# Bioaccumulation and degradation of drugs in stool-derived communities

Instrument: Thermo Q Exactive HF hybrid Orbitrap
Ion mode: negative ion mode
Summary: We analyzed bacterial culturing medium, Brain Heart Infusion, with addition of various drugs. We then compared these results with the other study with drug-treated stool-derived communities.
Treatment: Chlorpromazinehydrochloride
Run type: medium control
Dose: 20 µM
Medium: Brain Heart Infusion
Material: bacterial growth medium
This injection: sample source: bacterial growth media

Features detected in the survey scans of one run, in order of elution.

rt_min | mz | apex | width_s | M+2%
1.69 | 459.174 | 2.6e5 | 5 | -
1.69 | 416.131 | 2.4e5 | 4 | -
1.69 | 234.956 | 2.3e5 | 3 | -
1.69 | 432.126 | 1.9e5 | 3 | -
1.69 | 421.068 | 1.7e5 | 3 | -
1.69 | 313.032 | 1.6e5 | 13 | -
1.69 | 153.030 | 1.5e5 | 3 | -
1.69 | 82.029 | 1.5e5 | 4 | -
1.69 | 184.958 | 1.3e5 | 2 | -
1.69 | 173.926 | 1.3e5 | 6 | -
1.70 | 379.101 | 1.4e6 | 3 | -
1.70 | 347.073 | 1.1e6 | 4 | -
1.70 | 448.158 | 1.1e6 | 3 | -
1.70 | 244.082 | 6.8e5 | 7 | -
1.70 | 136.028 | 6.2e5 | 4 | -
1.70 | 452.131 | 5.2e5 | 3 | -
1.70 | 385.089 | 4.4e5 | 3 | -
1.70 | 381.061 | 3.3e5 | 5 | -
1.70 | 421.092 | 3.1e5 | 4 | -
1.70 | 341.039 | 3.1e5 | 3 | -
1.70 | 141.018 | 3.0e5 | 3 | -
1.70 | 245.077 | 2.0e5 | 3 | -
1.70 | 181.036 | 1.9e5 | 4 | -
1.70 | 617.230 | 1.8e5 | 10 | -
1.70 | 520.170 | 1.7e5 | 3 | -
1.70 | 89.265 | 1.4e5 | 3 | -
1.70 | 89.263 | 1.3e5 | 4 | -
1.70 | 115.003 | 1.3e5 | 13 | -
1.70 | 194.013 | 1.3e5 | 4 | -
1.71 | 451.067 | 5.1e5 | 3 | -
1.71 | 503.200 | 3.2e5 | 4 | -
1.71 | 472.104 | 2.3e5 | 6 | -
1.71 | 493.125 | 2.3e5 | 4 | -
1.71 | 489.184 | 2.2e5 | 3 | -
1.71 | 288.109 | 2.1e5 | 8 | -
1.71 | 504.184 | 2.0e5 | 3 | -
1.71 | 507.141 | 1.7e5 | 3 | -
1.71 | 291.083 | 1.6e5 | 2 | -
1.71 | 329.096 | 1.4e5 | 6 | -
1.71 | 131.045 | 1.4e5 | 3 | -
1.71 | 296.125 | 1.3e5 | 7 | -
1.72 | 322.105 | 8.1e5 | 3 | -
1.72 | 260.114 | 4.9e5 | 6 | -
1.72 | 262.039 | 4.4e5 | 6 | -
1.72 | 358.199 | 2.8e5 | 4 | -
1.72 | 572.259 | 1.6e5 | 3 | -
1.72 | 166.050 | 1.3e5 | 6 | -
1.72 | 386.132 | 6.3e5 | 4 | -
1.72 | 518.145 | 6.3e5 | 3 | -
1.72 | 169.098 | 5.8e5 | 4 | -
1.72 | 263.071 | 5.6e5 | 6 | -
1.72 | 354.106 | 5.1e5 | 6 | -
1.72 | 267.093 | 5.0e5 | 5 | -
1.72 | 435.119 | 3.8e5 | 3 | -
1.72 | 103.003 | 3.2e5 | 10 | -
1.72 | 335.111 | 2.9e5 | 3 | -
1.72 | 370.101 | 2.6e5 | 3 | -
1.72 | 349.127 | 1.9e5 | 3 | -
1.72 | 328.151 | 1.6e5 | 6 | -
1.72 | 111.008 | 1.6e5 | 2 | -
1.72 | 302.562 | 1.5e5 | 3 | -
1.72 | 281.026 | 1.4e5 | 15 | -
1.73 | 198.088 | 1.5e6 | 5 | 13
1.73 | 567.196 | 7.0e5 | 4 | -
1.73 | 476.179 | 6.3e5 | 3 | -
1.73 | 471.185 | 4.6e5 | 3 | -
1.73 | 245.114 | 3.8e5 | 5 | -
1.73 | 488.179 | 3.4e5 | 2 | -
1.73 | 475.159 | 3.3e5 | 2 | -
1.73 | 317.978 | 2.9e5 | 5 | -
1.73 | 412.020 | 2.8e5 | 6 | -
1.73 | 201.033 | 2.7e5 | 4 | -
1.73 | 490.194 | 2.6e5 | 4 | -
1.73 | 292.083 | 2.1e5 | 4 | -
1.73 | 347.111 | 1.9e5 | 3 | -
1.73 | 235.082 | 1.8e5 | 6 | -
1.73 | 107.035 | 1.6e5 | 5 | -
1.73 | 279.060 | 1.4e5 | 5 | -
1.73 | 78.275 | 1.4e5 | 5 | -
1.74 | 141.018 | 3.5e5 | 2 | -
1.74 | 299.125 | 2.1e5 | 4 | -
1.74 | 282.091 | 2.1e5 | 4 | -
1.74 | 220.065 | 1.9e5 | 5 | -
1.74 | 437.241 | 1.8e5 | 5 | -
1.74 | 299.016 | 1.6e5 | 12 | -
1.74 | 78.274 | 1.5e5 | 5 | -
1.74 | 61.534 | 1.4e5 | 3 | -
1.74 | 188.002 | 1.1e6 | 5 | -
1.74 | 78.023 | 9.6e5 | 5 | -
1.74 | 155.082 | 7.8e5 | 3 | -
1.74 | 201.088 | 6.7e5 | 5 | -
1.74 | 383.132 | 5.2e5 | 6 | -
1.74 | 167.082 | 4.7e5 | 4 | -
1.74 | 204.981 | 3.1e5 | 4 | -
1.74 | 305.042 | 3.0e5 | 4 | -
1.74 | 413.168 | 2.9e5 | 3 | -
1.74 | 421.135 | 2.5e5 | 3 | -
1.74 | 350.051 | 2.4e5 | 4 | -
1.74 | 433.134 | 2.2e5 | 2 | -
1.74 | 113.008 | 2.1e5 | 6 | -
1.74 | 441.199 | 1.6e5 | 5 | -
1.74 | 310.997 | 1.5e5 | 4 | -
1.74 | 80.964 | 1.5e5 | 6 | -
1.74 | 116.544 | 1.5e5 | 3 | -
1.75 | 191.049 | 1.0e6 | 4 | -
1.75 | 541.173 | 1.0e6 | 4 | -
1.75 | 78.025 | 9.6e5 | 5 | -
1.75 | 148.043 | 8.9e5 | 5 | -
1.75 | 512.157 | 8.1e5 | 3 | -
1.75 | 399.152 | 6.2e5 | 3 | -
1.75 | 298.997 | 5.9e5 | 4 | -
1.75 | 458.146 | 5.8e5 | 4 | -
1.75 | 401.152 | 4.3e5 | 6 | -
1.75 | 139.051 | 3.9e5 | 4 | -
1.75 | 364.067 | 3.8e5 | 4 | -
1.75 | 408.117 | 3.7e5 | 5 | -
1.75 | 474.094 | 3.6e5 | 3 | -
1.75 | 411.152 | 3.3e5 | 3 | -
1.75 | 267.060 | 3.3e5 | 5 | -
1.75 | 146.045 | 3.2e5 | 6 | -
1.75 | 273.146 | 3.2e5 | 8 | -
1.75 | 200.070 | 2.7e5 | 4 | -
1.75 | 300.157 | 2.6e5 | 6 | -
1.75 | 127.050 | 2.5e5 | 5 | -
1.75 | 453.071 | 2.1e5 | 2 | -
1.75 | 132.029 | 1.9e5 | 7 | -
1.75 | 116.542 | 1.8e5 | 3 | -
1.75 | 425.168 | 1.6e5 | 2 | -
1.75 | 212.069 | 1.6e5 | 4 | -
1.75 | 247.039 | 1.5e5 | 4 | -
1.75 | 385.173 | 1.4e5 | 3 | -
1.75 | 465.073 | 1.3e5 | 2 | -
1.76 | 249.055 | 1.5e6 | 4 | -
1.76 | 281.088 | 1.3e6 | 7 | -
1.76 | 321.109 | 9.0e5 | 2 | -
1.76 | 329.135 | 6.8e5 | 5 | -
1.76 | 366.014 | 5.9e5 | 5 | -
1.76 | 136.991 | 5.4e5 | 6 | -
1.76 | 362.092 | 4.2e5 | 5 | -
1.76 | 540.177 | 2.8e5 | 4 | -
1.76 | 349.076 | 2.4e5 | 5 | -
1.76 | 263.104 | 2.3e5 | 5 | -
1.76 | 92.995 | 1.7e5 | 2 | -
1.76 | 271.059 | 1.4e5 | 2 | -
1.76 | 428.204 | 1.3e5 | 3 | -
1.76 | 291.099 | 7.7e5 | 2 | -
1.76 | 411.225 | 5.5e5 | 5 | -
1.76 | 358.145 | 3.8e5 | 4 | -
1.76 | 526.228 | 3.8e5 | 4 | -
1.76 | 426.244 | 2.7e5 | 8 | -
1.76 | 190.072 | 2.5e5 | 3 | -
1.76 | 165.019 | 2.1e5 | 4 | -
1.76 | 202.018 | 2.0e5 | 3 | -
1.76 | 187.018 | 2.0e5 | 4 | -
1.76 | 313.650 | 1.7e5 | 3 | -
1.77 | 328.188 | 8.7e5 | 6 | -
1.77 | 314.136 | 2.1e5 | 5 | -
1.77 | 502.252 | 2.0e5 | 2 | -
1.77 | 252.088 | 2.0e5 | 13 | -
1.77 | 514.252 | 1.6e5 | 2 | -
1.77 | 192.033 | 1.4e5 | 4 | -
1.77 | 595.286 | 1.4e5 | 3 | -
1.77 | 72.992 | 1.4e5 | 5 | -
1.77 | 368.183 | 1.3e5 | 7 | -
1.78 | 94.994 | 5.9e5 | 16 | -
1.78 | 373.123 | 1.7e5 | 4 | -
1.78 | 174.023 | 1.4e5 | 5 | -
1.78 | 348.178 | 6.3e5 | 3 | -
1.78 | 336.120 | 1.9e5 | 3 | -
1.78 | 428.143 | 1.3e5 | 5 | -
1.79 | 75.008 | 8.5e5 | 2 | -
1.79 | 290.115 | 6.0e5 | 4 | -
1.79 | 356.122 | 4.2e5 | 6 | -
1.79 | 360.178 | 3.2e5 | 3 | -
1.79 | 425.143 | 1.6e5 | 4 | -
1.79 | 378.123 | 1.5e5 | 2 | -
1.80 | 162.042 | 4.5e5 | 3 | -
1.80 | 362.194 | 1.8e5 | 3 | -
1.80 | 338.110 | 1.7e5 | 3 | -
1.81 | 113.035 | 1.4e6 | 2 | -
1.81 | 146.938 | 1.1e6 | 26 | -
1.81 | 87.008 | 5.4e5 | 15 | -
1.81 | 250.057 | 3.1e5 | 3 | -
1.81 | 102.948 | 2.3e5 | 14 | -
1.81 | 204.051 | 2.1e5 | 3 | -
1.81 | 114.019 | 2.0e5 | 4 | -
1.81 | 282.156 | 1.5e5 | 3 | -
1.81 | 165.078 | 5.8e5 | 3 | -
1.81 | 309.101 | 2.0e5 | 3 | -
1.82 | 342.106 | 1.5e6 | 4 | -
1.82 | 186.113 | 9.4e5 | 6 | -
1.82 | 224.114 | 4.3e5 | 3 | -
1.82 | 184.074 | 2.4e5 | 4 | -
1.82 | 294.028 | 1.9e5 | 4 | -
1.82 | 350.143 | 1.8e5 | 3 | -
1.82 | 262.091 | 1.4e5 | 4 | -
1.82 | 211.083 | 1.4e5 | 3 | -
1.82 | 312.167 | 1.3e5 | 2 | -
1.83 | 169.061 | 1.9e5 | 3 | -
1.83 | 212.104 | 1.4e5 | 4 | -
